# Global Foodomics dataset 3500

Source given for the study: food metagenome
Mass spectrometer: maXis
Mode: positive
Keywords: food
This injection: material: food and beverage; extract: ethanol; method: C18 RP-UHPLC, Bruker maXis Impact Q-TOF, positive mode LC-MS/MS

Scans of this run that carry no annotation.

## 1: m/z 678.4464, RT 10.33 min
678.4429 <100>  447.2895 <5>  117.0896 <5>  175.1318 <4>
505.3294 <4>  133.0838 <4>  621.4103 <4>  675.6765 <3>
389.2448 <3>  563.3693 <3>  433.2747 <3>  409.2609 <3>
115.0738 <2>  203.0494 <2>  675.9295 <2>  483.3003 <2>
99.0800 <2>  313.1970 <2>  233.1712 <2>  653.4039 <2>
425.2549 <2>  454.2763 <2>  396.2345 <2>  157.1189 <2>
665.4294 <2>  177.1107 <2>  461.2880 <2>  87.0426 <2>
89.0589 <2>  421.2375 <2>  467.3037 <2>  491.3152 <2>
151.0828 <2>  549.3549 <2>  380.2438 <1>  651.4236 <1>

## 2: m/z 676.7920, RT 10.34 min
117.0891 <100>  447.2894 <63>  505.3304 <62>  621.4126 <60>
175.1296 <57>  483.2969 <50>  233.1739 <47>  389.2448 <46>
563.3702 <43>  432.2635 <39>  595.3511 <38>  433.2751 <37>
133.0849 <34>  607.3936 <34>  115.0724 <33>  363.1964 <32>
653.4020 <32>  421.2374 <30>  331.2021 <30>  203.0502 <30>
575.4951 <29>  177.1073 <28>  479.2748 <27>  438.2792 <27>
512.3168 <27>  576.5020 <27>  667.4165 <27>  454.2795 <26>
157.1218 <26>  371.2372 <25>  506.3340 <24>

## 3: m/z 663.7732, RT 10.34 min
663.7673 <100>  117.0907 <5>  447.2889 <3>  133.0841 <3>
157.1197 <3>  505.3277 <3>  115.0732 <3>  175.1303 <3>
477.2927 <2>  621.4169 <2>  622.0240 <2>  463.2836 <2>
507.3095 <2>  389.2440 <2>  433.2747 <2>  203.0488 <2>
108.0837 <2>  177.1084 <2>  391.2244 <2>  563.3673 <2>
89.0592 <2>  403.2440 <2>  233.1709 <2>  432.2625 <2>
479.2723 <2>  579.3700 <2>  419.2535 <2>  439.2746 <2>
453.2885 <2>  87.0436 <2>  449.2665 <2>

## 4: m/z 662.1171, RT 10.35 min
117.0896 <100>  447.2866 <53>  505.3294 <49>  175.1292 <45>
621.4156 <44>  99.0792 <44>  133.0850 <43>  563.3755 <42>
313.1955 <38>  419.2570 <35>  87.0440 <33>  389.2448 <33>
233.1720 <31>  519.3206 <30>  491.3114 <29>  537.3171 <29>
203.0519 <29>  433.2722 <29>  477.2904 <28>  446.2784 <27>
609.3783 <27>  115.0726 <27>  177.1088 <26>  403.2399 <26>
391.2261 <25>  405.2444 <25>  410.2474 <24>  579.3691 <24>
439.2807 <24>

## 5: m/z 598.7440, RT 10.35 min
447.2834 <100>  203.0480 <91>  505.3259 <67>  563.3668 <63>
419.2571 <56>  389.2489 <45>  593.3843 <43>  477.2998 <43>
535.3376 <42>  331.2045 <40>  595.3702 <36>  108.0835 <35>
424.2682 <35>  175.1326 <35>  233.1732 <30>  433.2762 <27>
491.3125 <25>  438.2827 <24>  395.2442 <24>  564.3711 <23>
448.2931 <23>  117.0904 <23>  115.0730 <22>  380.2398 <22>
467.3036 <21>  390.2518 <21>  431.2632 <21>

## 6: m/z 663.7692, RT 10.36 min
663.7673 <100>  117.0896 <5>  505.3278 <4>  621.4108 <4>
389.2452 <3>  447.2858 <3>  175.1317 <3>  563.3701 <3>
432.2650 <3>  433.2735 <3>  403.2471 <3>  133.0848 <3>
233.1699 <2>  609.3790 <2>  377.2121 <2>  115.0718 <2>
622.0209 <2>  439.2749 <2>  87.0421 <2>  435.2532 <2>
313.1996 <2>  108.0841 <2>  490.3080 <2>  461.2882 <2>
203.0489 <2>  549.3510 <2>  375.2302 <2>  409.2585 <2>
157.1172 <2>  351.2171 <1>  519.3209 <1>  607.3940 <1>
177.1094 <1>

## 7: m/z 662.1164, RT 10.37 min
117.0890 <100>  447.2861 <99>  389.2492 <95>  175.1320 <94>
621.4050 <71>  403.2427 <69>  115.0736 <65>  563.3712 <65>
87.0427 <63>  505.3269 <56>  433.2714 <55>  461.2877 <50>
432.2606 <49>  99.0794 <48>  157.1210 <48>  421.2318 <46>
133.0846 <46>  233.1736 <45>  377.2068 <42>  607.3934 <42>
609.3770 <42>  331.2061 <41>  519.3307 <40>  491.3114 <39>
151.0801 <39>  493.2910 <38>  435.2511 <38>  363.1910 <37>
365.1050 <37>  653.3998 <33>

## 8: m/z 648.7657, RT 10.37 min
648.7570 <100>  117.0896 <8>  175.1321 <6>  108.0861 <4>
447.2888 <4>  505.3260 <4>  233.1749 <3>  433.2736 <3>
133.0834 <3>  419.2585 <3>  621.4112 <3>  389.2454 <3>
115.0731 <3>  477.2970 <3>  493.2930 <2>  371.2349 <2>
87.0434 <2>  410.2565 <2>  333.1849 <2>  593.3781 <2>
463.2724 <2>  623.3911 <2>  453.2909 <2>  607.3958 <2>
449.2639 <2>  157.1188 <2>  435.2520 <2>  375.2226 <2>
535.3352 <2>  89.0577 <2>  319.1688 <2>  551.3331 <2>
475.2889 <2>  99.0790 <2>

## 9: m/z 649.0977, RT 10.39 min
649.0916 <100>  117.0893 <6>  175.1311 <5>  447.2853 <4>
621.4061 <4>  505.3246 <3>  563.3655 <3>  389.2427 <3>
157.1208 <3>  99.0807 <3>  233.1712 <3>  433.2707 <2>
449.2669 <2>  438.2749 <2>  375.2303 <2>  391.2294 <2>
565.3328 <2>  609.3752 <2>  551.3326 <2>  431.2724 <2>
491.3104 <2>  493.2909 <2>  133.0837 <2>  89.0582 <2>
637.4142 <2>  410.2485 <2>  137.1060 <2>  115.0729 <2>
381.2314 <2>  108.0842 <2>  419.2574 <2>  377.2083 <2>
405.2375 <2>  409.2628 <2>

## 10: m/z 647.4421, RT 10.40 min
117.0895 <100>  505.3253 <90>  447.2861 <90>  621.4101 <81>
563.3696 <72>  389.2475 <71>  175.1314 <64>  115.0734 <56>
391.2266 <55>  157.1199 <52>  623.3858 <48>  99.0784 <46>
87.0426 <43>  233.1709 <43>  637.4037 <41>  108.0845 <40>
133.0840 <40>  535.3374 <39>  435.2512 <39>  405.2445 <38>
439.2694 <38>  449.2600 <38>  549.3547 <38>  565.3466 <37>
410.2528 <36>  177.1128 <35>  433.2713 <34>  493.2916 <34>
507.3122 <33>  203.0499 <33>  186.1204 <32>  463.2831 <31>
460.2893 <30>  491.3091 <30>  497.3108 <30>

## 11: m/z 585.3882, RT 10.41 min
585.3843 <100>  447.2873 <4>  583.8749 <4>  433.2705 <4>
375.2346 <4>  203.0514 <4>  558.0072 <3>  563.3664 <3>
389.2476 <2>  549.3490 <2>  117.0907 <2>  505.3273 <2>
373.2340 <2>  409.2633 <2>  506.3401 <2>  175.1299 <1>
380.2387 <1>  87.0413 <1>  431.2767 <1>  491.3114 <1>
460.2883 <1>  489.3108 <1>  503.3089 <1>  460.8088 <1>
108.0854 <1>

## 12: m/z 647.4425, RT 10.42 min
117.0893 <100>  447.2872 <74>  410.2513 <66>  621.4089 <64>
563.3687 <62>  389.2478 <57>  233.1734 <46>  449.2637 <46>
175.1309 <44>  505.3290 <42>  623.3926 <40>  565.3524 <39>
439.2674 <38>  115.0736 <38>  391.2258 <36>  438.2756 <36>
186.1238 <29>  371.2357 <28>  157.1169 <28>  448.2893 <27>
381.2343 <27>  507.3062 <25>  405.2392 <25>  468.2939 <25>
99.0792 <24>  493.2889 <24>  133.0835 <22>  439.7730 <22>
380.2423 <22>  409.2608 <22>  81.0307 <21>  477.2998 <21>
203.0516 <20>

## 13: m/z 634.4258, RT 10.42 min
634.4170 <100>  631.6503 <13>  631.3982 <10>  632.1533 <9>
631.9008 <8>  175.1319 <7>  505.3262 <6>  117.0897 <5>
447.2867 <4>  563.3664 <4>  389.2466 <4>  233.1750 <4>
99.0796 <4>  632.4022 <3>  115.0740 <3>  157.1121 <3>
621.4077 <3>  405.2410 <3>  417.2573 <3>  475.2976 <3>
521.3200 <2>  108.0844 <2>  419.2581 <2>  448.2917 <2>
391.2276 <2>  491.3129 <2>  87.0432 <2>  203.0508 <2>
549.3547 <2>  313.2015 <2>  463.2911 <2>  449.2678 <2>
388.2379 <2>  579.3583 <2>

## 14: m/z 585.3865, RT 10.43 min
585.3844 <100>  558.0107 <6>  203.0519 <6>  389.2469 <5>
447.2886 <4>  402.2552 <4>  505.3194 <4>  433.2711 <3>
563.3655 <3>  460.2924 <3>  491.3167 <3>  431.7747 <3>
547.3501 <3>  373.2364 <3>  506.3298 <2>  549.3621 <2>
550.3560 <2>  375.2271 <2>  438.2819 <2>  331.1988 <2>
583.8724 <2>  351.2137 <2>  371.2327 <2>  175.1326 <2>
115.0745 <2>  467.2943 <2>  409.7655 <2>  431.2700 <2>
438.7780 <2>

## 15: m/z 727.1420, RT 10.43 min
727.1389 <100>  117.0890 <5>  505.3216 <3>  419.2545 <3>
563.3586 <3>  175.1299 <3>  157.1188 <3>  133.0830 <3>
233.1724 <2>  447.2769 <2>  144.0741 <2>  177.1145 <2>
549.3506 <2>  709.4627 <2>  99.0797 <2>  115.0731 <2>
89.0586 <2>  151.0836 <2>  475.2964 <2>  108.0847 <2>
440.2549 <2>  490.3139 <2>  621.4031 <2>  395.2411 <2>
403.2410 <2>  391.2315 <2>  374.2192 <2>  389.2362 <2>
507.3016 <1>  433.2709 <1>  526.3295 <1>  725.4578 <1>
424.2701 <1>  565.3493 <1>  607.3911 <1>

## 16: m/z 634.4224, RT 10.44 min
634.4164 <100>  631.6497 <7>  447.2849 <6>  631.3964 <5>
631.8981 <5>  117.0895 <4>  175.1314 <4>  505.3273 <4>
621.4094 <4>  108.0850 <4>  389.2435 <4>  563.3724 <3>
157.1179 <3>  632.1483 <3>  405.2417 <3>  446.2795 <3>
579.3639 <2>  347.2007 <2>  504.3214 <2>  507.3120 <2>
463.2767 <2>  331.2004 <2>  449.2648 <2>  521.3248 <2>
467.8100 <2>  433.2708 <2>  409.2610 <2>  371.2339 <2>
388.2369 <2>  233.1725 <2>  467.2998 <2>  491.3131 <2>
417.2529 <2>

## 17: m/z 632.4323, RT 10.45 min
505.3277 <100>  117.0887 <97>  447.2867 <96>  175.1302 <74>
621.4089 <68>  405.2419 <62>  563.3659 <62>  446.2798 <54>
463.2804 <51>  108.0840 <50>  389.2458 <49>  388.2349 <45>
521.3217 <41>  419.2574 <41>  115.0739 <40>  233.1706 <39>
99.0795 <39>  313.1971 <35>  417.2579 <34>  347.2026 <34>
622.4194 <33>  157.1189 <32>  449.2671 <31>  391.2273 <31>
157.1007 <31>  438.2836 <31>  579.3605 <31>  331.2034 <29>
491.3145 <29>

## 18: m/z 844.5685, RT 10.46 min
844.5682 <100>  447.2854 <5>  505.3280 <5>  621.4113 <5>
679.4506 <5>  563.3676 <5>  737.4925 <4>  389.2448 <4>
186.1214 <4>  117.0891 <3>  175.1304 <3>  795.5307 <3>
157.1025 <2>  157.1185 <2>  622.4094 <2>  680.4558 <2>
790.5125 <2>  506.3302 <2>  564.3730 <2>  215.1425 <2>
244.1617 <2>  738.4930 <1>  448.2885 <1>  233.1717 <1>
331.2023 <1>  99.0794 <1>  790.1819 <1>  790.8511 <1>
115.0731 <1>  390.2495 <1>  796.5343 <1>  619.3936 <1>
313.1924 <1>  842.5932 <1>  371.2356 <1>  273.1852 <1>

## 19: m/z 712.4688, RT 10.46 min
712.4636 <100>  117.0889 <5>  175.1307 <5>  203.0499 <3>
133.0845 <3>  99.0780 <3>  563.3670 <3>  447.2804 <3>
695.4406 <2>  115.0739 <2>  425.2585 <2>  419.2567 <2>
405.2413 <2>  461.2838 <2>  157.1195 <2>  433.2686 <2>
389.2403 <2>  637.4031 <2>  403.2453 <2>  697.4302 <2>
377.2096 <2>  151.0782 <2>  177.1118 <2>  621.4006 <2>
593.3765 <2>  709.4570 <2>  449.2726 <2>  482.3120 <2>
665.4461 <2>  417.2598 <2>  681.4332 <2>  463.2805 <2>
623.3878 <2>  679.4480 <2>  477.2992 <1>

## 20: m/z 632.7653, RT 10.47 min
447.2840 <100>  505.3295 <100>  117.0895 <83>  563.3680 <74>
389.2471 <72>  621.4034 <55>  175.1300 <50>  417.2602 <48>
446.2768 <46>  405.2384 <45>  347.1968 <41>  133.0840 <41>
99.0801 <39>  115.0735 <39>  463.2807 <37>  579.3623 <35>
467.2986 <34>  388.2357 <32>  157.1213 <32>  438.2807 <31>
521.3202 <30>  87.0443 <30>  507.3114 <28>  233.1718 <27>
433.2737 <27>  429.2763 <27>  203.0508 <26>  108.0846 <26>
622.4153 <25>

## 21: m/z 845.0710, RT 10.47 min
845.0692 <100>  447.2878 <6>  505.3277 <6>  621.4101 <5>
679.4490 <5>  563.3688 <5>  737.4907 <5>  389.2457 <4>
117.0899 <3>  790.5123 <3>  186.1224 <3>  157.1024 <2>
175.1301 <2>  795.5321 <2>  790.1763 <2>  233.1719 <2>
738.4952 <2>  680.4554 <2>  790.8487 <2>  622.4125 <2>
99.0789 <1>  564.3708 <1>  215.1438 <1>  506.3361 <1>
331.2054 <1>  448.2899 <1>  371.2367 <1>  796.5388 <1>
244.1610 <1>  313.1956 <1>  115.0740 <1>  791.1807 <1>
503.3106 <1>  273.1841 <1>  681.4578 <1>  390.2516 <1>

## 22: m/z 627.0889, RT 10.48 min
624.0250 <100>  117.0886 <48>  447.2854 <45>  505.3272 <35>
463.2808 <29>  380.2413 <27>  563.3726 <26>  405.2400 <26>
417.2581 <24>  621.4146 <24>  388.2390 <24>  389.2441 <24>
175.1307 <23>  347.2003 <22>  475.2940 <22>  579.3629 <21>
409.2603 <20>  504.3187 <20>  446.2822 <20>  99.0786 <19>
108.0843 <19>  419.2535 <18>  157.1162 <17>  521.3203 <16>
133.0862 <16>  433.2705 <15>  115.0720 <15>  623.0193 <13>
438.2835 <13>  561.3542 <13>  233.1713 <12>  467.3016 <12>
359.2157 <12>  438.7881 <11>  371.2354 <11>  475.8019 <11>

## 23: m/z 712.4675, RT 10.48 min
712.4639 <100>  117.0899 <5>  175.1304 <4>  505.3207 <4>
203.0507 <4>  447.2757 <4>  621.4044 <3>  133.0855 <3>
157.1202 <3>  115.0735 <3>  679.4478 <3>  177.1127 <2>
563.3716 <2>  389.2424 <2>  433.2672 <2>  233.1697 <2>
349.1784 <2>  483.2994 <2>  697.4273 <2>  402.2538 <2>
99.0790 <2>  491.3119 <2>  549.3578 <2>  419.2561 <2>
592.3748 <1>  463.2785 <1>  89.0592 <1>  407.2171 <1>
374.2193 <1>  534.3273 <1>  166.0880 <1>  361.2145 <1>
709.4586 <1>  535.3338 <1>  405.2391 <1>

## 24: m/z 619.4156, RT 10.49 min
619.4069 <100>  539.9983 <66>  558.0082 <24>  477.9836 <22>
475.9881 <12>  393.9664 <10>  455.9817 <10>  415.9655 <8>
413.9714 <8>  117.0897 <6>  331.9487 <5>  389.2461 <5>
175.1291 <5>  541.0012 <5>  505.3252 <5>  351.9530 <5>
563.3663 <4>  447.2883 <4>  233.1713 <4>  108.0850 <3>
457.9754 <3>  477.2937 <3>  333.9435 <3>  289.9384 <3>
353.9518 <3>  329.9526 <3>  424.2629 <3>  478.9828 <3>
616.4949 <3>

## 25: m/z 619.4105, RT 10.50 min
619.4068 <100>  539.9976 <55>  558.0078 <24>  477.9828 <23>
475.9879 <13>  393.9657 <10>  455.9785 <9>  413.9731 <8>
415.9694 <7>  331.9464 <6>  447.2891 <6>  541.0001 <5>
505.3292 <5>  563.3677 <5>  117.0890 <5>  289.9365 <4>
351.9559 <4>  175.1303 <4>  477.2956 <4>  389.2471 <3>
457.9827 <3>  157.1195 <3>  108.0846 <3>  395.9639 <3>
99.0793 <3>  419.2552 <3>  535.3387 <2>  353.9492 <2>
352.9397 <2>  424.2688 <2>  438.2817 <2>  333.9401 <2>

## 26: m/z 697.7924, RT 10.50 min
697.7878 <100>  203.0484 <6>  117.0890 <5>  175.1310 <4>
133.0837 <3>  157.1199 <3>  233.1699 <2>  681.4284 <2>
447.2847 <2>  679.4502 <2>  389.2430 <2>  361.2133 <2>
695.4468 <2>  563.3672 <2>  177.1099 <2>  417.2530 <2>
115.0728 <2>  597.4761 <2>  461.2860 <2>  623.3846 <2>
505.3256 <2>  363.1938 <2>  477.2985 <2>  579.3640 <2>
410.2503 <2>  637.3998 <2>  575.4930 <2>  375.2296 <2>
87.0426 <2>  526.3329 <2>  365.1010 <2>  565.3478 <2>
621.4076 <2>  433.2664 <2>  595.3526 <2>  108.0849 <1>

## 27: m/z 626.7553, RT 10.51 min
623.0217 <100>  624.0225 <93>  447.2874 <46>  417.2570 <34>
175.1302 <31>  505.3273 <30>  117.0887 <29>  389.2482 <28>
380.2409 <28>  347.1998 <27>  388.2367 <27>  405.2344 <24>
521.3236 <23>  233.1720 <22>  621.4082 <22>  563.3644 <22>
625.0278 <22>  438.2788 <20>  157.1158 <20>  89.0583 <19>
540.9993 <19>  463.2827 <19>  475.2981 <18>  504.3140 <17>
359.2172 <17>  133.0849 <16>  579.3639 <14>  115.0726 <14>
503.3139 <13>  108.0858 <13>  419.2510 <13>  433.2731 <13>
409.2628 <13>  351.2155 <12>  417.7521 <12>  371.2337 <12>

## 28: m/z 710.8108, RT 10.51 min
117.0894 <100>  447.2799 <76>  203.0496 <74>  563.3630 <70>
505.3201 <68>  175.1308 <63>  99.0789 <56>  389.2423 <53>
679.4471 <53>  697.4235 <51>  621.4049 <47>  233.1713 <46>
476.2869 <41>  115.0724 <39>  133.0851 <38>  157.1205 <38>
433.2694 <37>  581.3383 <36>  349.1769 <35>  607.3915 <33>
380.2350 <32>  438.2808 <31>  144.0749 <31>  418.2472 <29>
87.0432 <29>  177.1107 <29>  331.1972 <28>  409.2594 <27>
534.3354 <27>  523.3000 <27>  438.7815 <26>  313.1963 <26>
639.3843 <26>  371.2341 <25>  512.3148 <25>  465.2596 <24>

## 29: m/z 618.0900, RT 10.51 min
539.9979 <100>  558.0085 <38>  477.9820 <37>  393.9659 <22>
475.9847 <18>  455.9814 <16>  505.3255 <14>  447.2891 <14>
563.3716 <14>  117.0895 <13>  389.2466 <13>  413.9726 <12>
415.9669 <12>  477.2961 <11>  331.9498 <9>  541.0035 <8>
419.2576 <8>  351.9543 <8>  593.3832 <8>  535.3369 <8>
157.1194 <8>  175.1308 <7>  453.2834 <7>  233.1708 <7>
289.9373 <7>  457.9730 <7>  108.0850 <6>  380.2439 <6>
438.2818 <6>  448.2889 <5>  482.3058 <5>  409.2627 <5>

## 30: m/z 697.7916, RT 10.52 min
697.7879 <100>  117.0893 <6>  203.0508 <4>  133.0856 <4>
175.1314 <3>  505.3288 <3>  99.0794 <3>  563.3712 <3>
621.4097 <3>  679.4509 <3>  389.2463 <2>  447.2830 <2>
157.1195 <2>  115.0742 <2>  653.3953 <2>  87.0440 <2>
491.3125 <2>  454.2785 <2>  233.1716 <2>  396.2311 <2>
425.2561 <2>  409.2597 <2>  483.2973 <2>  89.0572 <2>
651.4200 <2>  461.2816 <2>  433.2641 <2>  305.1531 <1>
695.4466 <1>  541.3354 <1>  665.4320 <1>  380.2427 <1>
432.2555 <1>  438.2814 <1>  512.3199 <1>  108.0844 <1>

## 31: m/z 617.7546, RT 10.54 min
539.9973 <100>  477.9821 <37>  558.0062 <37>  475.9857 <19>
455.9815 <17>  393.9634 <16>  447.2870 <14>  413.9692 <14>
415.9652 <12>  505.3268 <11>  563.3678 <10>  351.9565 <10>
389.2448 <10>  117.0900 <9>  175.1313 <8>  331.9507 <8>
477.2963 <8>  593.3775 <8>  157.1195 <7>  506.3305 <7>
289.9376 <7>  353.9476 <7>  453.2869 <6>  482.3087 <6>
99.0785 <6>  331.2033 <6>  535.3359 <6>  291.9326 <5>
496.3185 <5>

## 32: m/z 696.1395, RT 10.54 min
117.0896 <100>  175.1318 <89>  505.3275 <84>  447.2866 <74>
679.4520 <67>  563.3664 <63>  621.4103 <60>  389.2463 <57>
233.1736 <57>  115.0745 <55>  433.2676 <52>  203.0498 <47>
133.0838 <47>  409.2646 <45>  570.3582 <42>  157.1199 <41>
87.0423 <39>  537.3216 <39>  653.4017 <39>  597.4722 <36>
99.0797 <35>  483.2963 <34>  89.0577 <33>  512.3136 <33>
177.1093 <33>  454.2753 <32>  425.2586 <32>  467.3011 <32>
519.3242 <31>  371.2346 <30>  375.2281 <30>

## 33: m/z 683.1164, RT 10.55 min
683.1122 <100>  117.0898 <6>  175.1306 <4>  563.3713 <3>
133.0840 <3>  679.4442 <3>  115.0737 <3>  621.4114 <3>
157.1210 <3>  108.0839 <3>  447.2846 <3>  389.2466 <3>
505.3279 <2>  203.0490 <2>  433.2666 <2>  403.2439 <2>
87.0417 <2>  233.1708 <2>  667.4132 <2>  461.2831 <2>
679.6783 <2>  89.0583 <2>  377.2086 <2>  438.2802 <2>
490.3051 <2>  548.3436 <2>  331.2043 <2>  665.4359 <1>
432.2591 <1>  491.3109 <1>  439.2715 <1>  651.4156 <1>
490.8080 <1>  435.2542 <1>

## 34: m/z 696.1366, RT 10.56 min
447.2862 <100>  117.0884 <98>  389.2456 <86>  563.3661 <81>
175.1311 <79>  505.3276 <76>  679.4512 <74>  621.4087 <58>
133.0843 <56>  396.2350 <56>  438.2822 <56>  653.3996 <55>
203.0483 <52>  541.3381 <50>  512.3147 <50>  595.3518 <50>
380.2393 <49>  99.0780 <48>  233.1725 <48>  409.2585 <46>
512.8229 <45>  467.3043 <43>  363.1981 <41>  454.2787 <41>
144.0747 <39>  87.0436 <39>  371.2380 <36>  575.4989 <34>
157.1157 <33>  491.3103 <33>  367.2149 <32>  479.2744 <32>
537.3127 <31>  186.1218 <31>

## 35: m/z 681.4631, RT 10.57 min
117.0888 <100>  679.4430 <87>  175.1294 <77>  447.2840 <70>
505.3275 <61>  678.9299 <57>  389.2450 <56>  233.1712 <56>
621.4070 <55>  99.0790 <53>  433.2695 <53>  679.1811 <52>
490.3015 <45>  409.2616 <45>  563.3663 <44>  115.0738 <43>
491.3130 <42>  133.0830 <42>  679.6834 <42>  461.2850 <42>
403.2464 <36>  87.0432 <36>  157.1198 <36>  203.0490 <34>
609.3743 <32>  432.2635 <31>  402.2509 <29>  186.1214 <29>
439.2752 <29>  197.1132 <29>  435.2538 <29>  493.2932 <28>
667.4165 <28>  467.3034 <28>  319.1697 <27>  375.2299 <27>

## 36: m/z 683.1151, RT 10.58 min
683.1122 <100>  117.0890 <6>  447.2858 <4>  505.3284 <4>
175.1298 <4>  563.3676 <3>  679.4487 <3>  621.4085 <3>
490.3021 <3>  389.2433 <3>  157.1201 <3>  461.2838 <2>
99.0787 <2>  667.4113 <2>  433.2698 <2>  233.1730 <2>
133.0834 <2>  519.3268 <2>  461.7840 <2>  680.4478 <2>
551.3339 <2>  115.0727 <2>  432.2631 <2>  409.2624 <2>
435.2512 <2>  177.1093 <2>  493.2915 <2>  87.0430 <2>
377.2088 <2>  151.0821 <2>  609.3751 <2>  403.2440 <2>
313.1948 <1>  380.2374 <1>  490.8081 <1>  665.4405 <1>

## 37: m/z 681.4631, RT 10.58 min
447.2877 <100>  679.4415 <96>  389.2451 <80>  563.3677 <78>
117.0892 <78>  505.3276 <76>  621.4113 <73>  175.1302 <62>
435.2498 <54>  609.3729 <53>  551.3320 <51>  667.4145 <50>
203.0505 <49>  233.1712 <49>  377.2112 <47>  374.2231 <46>
493.2943 <44>  490.3016 <42>  432.2674 <41>  461.2796 <40>
549.3497 <40>  99.0804 <39>  403.2436 <39>  371.2373 <39>
177.1104 <38>  157.1181 <38>  409.2618 <36>  490.8019 <34>
433.2686 <34>  438.2811 <34>  375.2263 <31>  679.1779 <31>
380.2436 <31>  468.2882 <29>  410.2472 <29>

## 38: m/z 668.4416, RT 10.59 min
668.4370 <100>  117.0892 <5>  175.1301 <4>  447.2821 <4>
389.2435 <4>  505.3263 <3>  563.3714 <3>  99.0789 <2>
652.6160 <2>  233.1703 <2>  381.2318 <2>  115.0739 <2>
468.2922 <2>  551.3266 <2>  621.4107 <2>  622.0205 <2>
565.3501 <2>  449.2687 <2>  282.2742 <2>  380.2405 <2>
313.1927 <2>  133.0840 <2>  157.1183 <2>  607.3924 <2>
417.2569 <2>  391.2319 <2>  410.2521 <2>  497.3156 <2>
371.2367 <2>  439.2737 <2>

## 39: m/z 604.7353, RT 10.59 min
604.7300 <100>  505.3262 <4>  447.2844 <4>  389.2473 <3>
203.0484 <3>  375.2281 <3>  373.2327 <2>  433.2671 <2>
563.3704 <2>  460.2970 <2>  117.0881 <2>  491.3107 <2>
438.2773 <2>  496.3219 <2>  115.0732 <2>  157.1179 <2>
175.1311 <2>  365.1045 <2>  233.1711 <2>  549.3541 <2>
489.3112 <2>  402.2518 <1>  179.1145 <1>  351.2189 <1>
409.7606 <1>  313.1931 <1>  371.2339 <1>  299.1763 <1>
186.1198 <1>  506.3315 <1>  550.3571 <1>  108.0836 <1>

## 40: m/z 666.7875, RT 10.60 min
621.4092 <100>  117.0896 <99>  175.1287 <98>  505.3254 <83>
389.2458 <78>  563.3671 <72>  447.2925 <62>  157.1207 <55>
133.0837 <49>  449.2680 <49>  468.2920 <49>  99.0791 <48>
405.2400 <48>  448.2913 <48>  593.3735 <47>  380.2419 <46>
439.2691 <45>  115.0744 <43>  108.0823 <43>  233.1729 <42>
435.2511 <41>  331.2041 <41>  507.3034 <40>  87.0427 <40>
607.3947 <39>  381.2272 <38>  446.2747 <38>  391.2235 <38>
565.3478 <37>  623.3905 <37>  186.1235 <36>  89.0585 <36>
433.2684 <35>  504.3218 <35>
